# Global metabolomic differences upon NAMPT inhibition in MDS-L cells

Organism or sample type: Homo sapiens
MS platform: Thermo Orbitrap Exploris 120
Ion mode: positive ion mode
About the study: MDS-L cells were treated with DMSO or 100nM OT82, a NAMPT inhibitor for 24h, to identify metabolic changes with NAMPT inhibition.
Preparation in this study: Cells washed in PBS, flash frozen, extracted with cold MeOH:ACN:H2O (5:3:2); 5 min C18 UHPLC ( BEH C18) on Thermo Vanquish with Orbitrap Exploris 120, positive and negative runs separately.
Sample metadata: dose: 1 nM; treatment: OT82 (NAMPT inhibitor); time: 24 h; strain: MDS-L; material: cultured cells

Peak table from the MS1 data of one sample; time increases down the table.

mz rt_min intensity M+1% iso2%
802.537 2.11 6.5e4 - -
363.214 2.11 6.3e4 - -
138.995 2.11 6.0e4 - -
180.138 2.11 6.0e4 - -
748.528 2.11 5.3e4 - -
249.146 2.11 5.2e4 - -
752.521 2.11 4.9e4 - -
255.232 2.11 4.1e4 - -
724.528 2.11 2.2e5 - -
158.964 2.11 2.1e5 - -
177.164 2.11 2.1e5 - -
242.284 2.11 1.9e5 - -
416.353 2.11 1.7e5 28 -
195.174 2.11 1.5e5 - -
301.076 2.11 1.5e5 - -
792.591 2.11 9.1e4 - -
335.219 2.11 8.5e4 - -
702.544 2.11 8.2e4 - -
728.521 2.11 8.0e4 - -
151.075 2.11 6.6e4 - -
281.248 2.11 6.6e4 - -
788.558 2.11 6.4e4 - -
650.440 2.11 5.8e4 - -
196.017 2.11 5.6e4 - -
297.243 2.11 5.6e4 - -
744.591 2.11 4.7e4 - -
773.589 2.11 3.6e4 - -
99.055 2.12 3.8e5 - -
295.227 2.12 3.7e5 25 -
398.327 2.12 3.5e5 17 -
768.554 2.12 2.3e5 - -
313.238 2.12 1.8e5 - -
101.071 2.12 1.7e5 - -
806.570 2.12 1.6e5 - -
786.602 2.12 1.5e5 64 -
327.214 2.12 9.9e4 - -
832.585 2.12 9.4e4 - -
375.212 2.12 8.8e4 - -
100.112 2.12 7.9e4 - -
74.060 2.12 7.0e4 - -
305.172 2.12 6.9e4 - -
792.554 2.12 6.4e4 - -
405.239 2.12 6.0e4 - -
727.566 2.12 5.7e4 - -
551.632 2.12 5.6e4 - -
746.510 2.12 5.6e4 - -
435.235 2.12 5.5e4 - -
139.963 2.12 4.9e4 - -
130.050 2.12 4.0e4 - -
576.844 2.12 3.3e4 - -
754.537 2.12 3.6e5 - -
279.093 2.12 3.5e5 30 -
780.553 2.12 2.9e5 47 -
362.927 2.12 1.6e5 - -
88.076 2.12 1.3e5 - -
178.991 2.12 6.6e4 - -
764.559 2.12 6.2e4 - -
395.168 2.12 5.6e4 - -
75.100 2.12 5.4e4 - -
407.241 2.12 5.1e4 - -
407.250 2.12 5.0e4 - -
239.164 2.12 4.3e4 - -
119.029 2.12 4.0e4 - -
103.956 2.12 3.9e4 - -
192.138 2.13 1.6e5 - -
348.326 2.13 1.3e5 - -
272.258 2.13 1.1e5 - -
294.865 2.13 1.1e5 - -
805.556 2.13 7.9e4 - -
283.191 2.13 6.1e4 - -
572.437 2.13 5.4e4 - -
421.256 2.13 5.3e4 - -
130.905 2.13 5.1e4 - -
593.017 2.13 4.7e4 - -
169.122 2.13 4.5e4 - -
165.091 2.13 4.4e4 - -
719.542 2.13 4.2e4 - -
419.241 2.13 4.1e4 - -
463.267 2.13 3.8e4 - -
616.464 2.13 3.6e4 - -
848.540 2.13 3.5e4 - -
321.203 2.13 3.5e4 - -
158.964 2.13 2.7e5 - -
493.241 2.13 1.2e5 24 -
165.114 2.13 7.0e4 - -
383.243 2.13 6.5e4 - -
508.857 2.13 5.5e4 - -
430.841 2.13 4.6e4 - -
447.235 2.13 4.2e4 - -
477.246 2.13 3.9e4 - -
418.280 2.14 1.7e5 25 -
446.311 2.14 9.5e4 - -
439.209 2.14 8.1e4 - -
352.898 2.14 6.9e4 - -
225.149 2.14 6.2e4 - -
767.543 2.14 4.3e4 - -
595.014 2.14 4.3e4 - -
402.735 2.14 4.2e4 - -
383.259 2.14 3.8e4 - -
269.138 2.14 3.8e4 - -
824.539 2.14 3.6e4 - -
796.622 2.14 3.3e4 - -
99.014 2.14 2.5e5 - -
297.133 2.14 8.0e4 - -
291.156 2.14 6.6e4 - -
307.188 2.14 5.9e4 - -
369.188 2.14 4.5e4 - -
302.233 2.14 3.8e4 - -
389.727 2.14 3.7e4 - -
461.251 2.14 3.5e4 - -
173.078 2.14 3.2e4 - -
299.183 2.15 3.2e5 - -
453.188 2.15 2.1e5 23 -
329.005 2.15 1.9e5 - -
372.882 2.15 1.3e5 - -
274.201 2.15 9.8e4 - -
311.185 2.15 9.7e4 - -
171.138 2.15 7.4e4 - -
257.175 2.15 6.0e4 - -
225.196 2.15 5.9e4 - -
331.002 2.15 5.1e4 - -
113.071 2.15 3.9e5 - -
198.185 2.15 2.7e5 13 -
327.008 2.15 1.7e5 - -
194.154 2.15 7.7e4 - -
530.390 2.15 4.0e4 - -
105.520 2.15 3.5e4 - -
241.180 2.15 3.4e4 - -
224.012 2.15 3.0e4 - -
330.337 2.16 4.5e5 27 -
404.220 2.16 2.1e5 - -
256.300 2.16 1.6e5 22 -
314.305 2.16 1.4e5 - -
507.257 2.16 1.4e5 34 -
209.154 2.16 1.0e5 - -
262.086 2.16 8.3e4 - -
431.206 2.16 5.8e4 - -
253.180 2.16 5.1e4 - -
357.261 2.16 3.6e4 - -
457.204 2.16 3.3e4 - -
391.246 2.16 3.2e4 - -
823.380 2.16 2.8e5 52 -
502.302 2.16 7.8e4 - -
486.364 2.16 5.3e4 - -
277.201 2.16 5.3e4 - -
411.740 2.16 4.5e4 - -
116.524 2.16 3.4e4 - -
131.534 2.16 3.1e5 - -
298.347 2.16 2.5e5 30 -
236.069 2.16 1.0e5 - -
718.505 2.16 9.0e4 - -
279.123 2.16 5.3e4 - -
544.364 2.16 4.1e4 - -
494.254 2.17 5.0e5 33 -
295.118 2.17 5.0e5 16 -
515.136 2.17 4.2e5 34 19
119.086 2.17 3.8e5 - -
135.081 2.17 3.1e5 - -
299.149 2.17 3.0e5 - -
256.582 2.17 2.3e5 - -
649.274 2.17 1.9e5 - -
264.588 2.17 1.8e5 - -
495.152 2.17 1.4e5 - -
573.169 2.17 1.3e5 - -
537.119 2.17 1.3e5 29 -
119.087 2.17 1.2e5 - -
165.076 2.17 1.2e5 - -
254.585 2.17 1.1e5 - -
473.264 2.17 1.1e5 - -
127.039 2.17 1.1e5 - -
177.055 2.17 1.1e5 - -
257.580 2.17 9.8e4 - -
242.011 2.17 8.4e4 - -
248.170 2.17 7.7e4 - -
79.029 2.17 7.6e4 - -
586.354 2.17 7.6e4 49 -
277.107 2.17 7.4e4 - -
217.105 2.17 7.2e4 - -
149.023 2.17 7.0e4 - -
335.058 2.17 6.9e4 - -
136.084 2.17 6.3e4 - -
709.144 2.17 5.9e4 - -
673.094 2.17 5.1e4 - -
472.269 2.17 4.9e4 - -
362.218 2.17 4.1e4 - -
600.843 2.17 4.0e4 - -
129.055 2.17 3.9e4 - -
359.241 2.17 3.8e4 - -
793.593 2.17 3.7e4 - -
315.309 2.17 3.3e4 - -
197.154 2.17 3.2e4 - -
524.371 2.17 3.0e4 - -
271.188 2.17 2.0e5 - -
244.074 2.17 1.4e5 - -
641.156 2.17 1.1e5 - -
249.206 2.17 1.1e5 - -
255.195 2.17 9.4e4 - -
514.316 2.17 7.3e4 - -
497.149 2.17 6.8e4 - -
237.067 2.17 5.5e4 - -
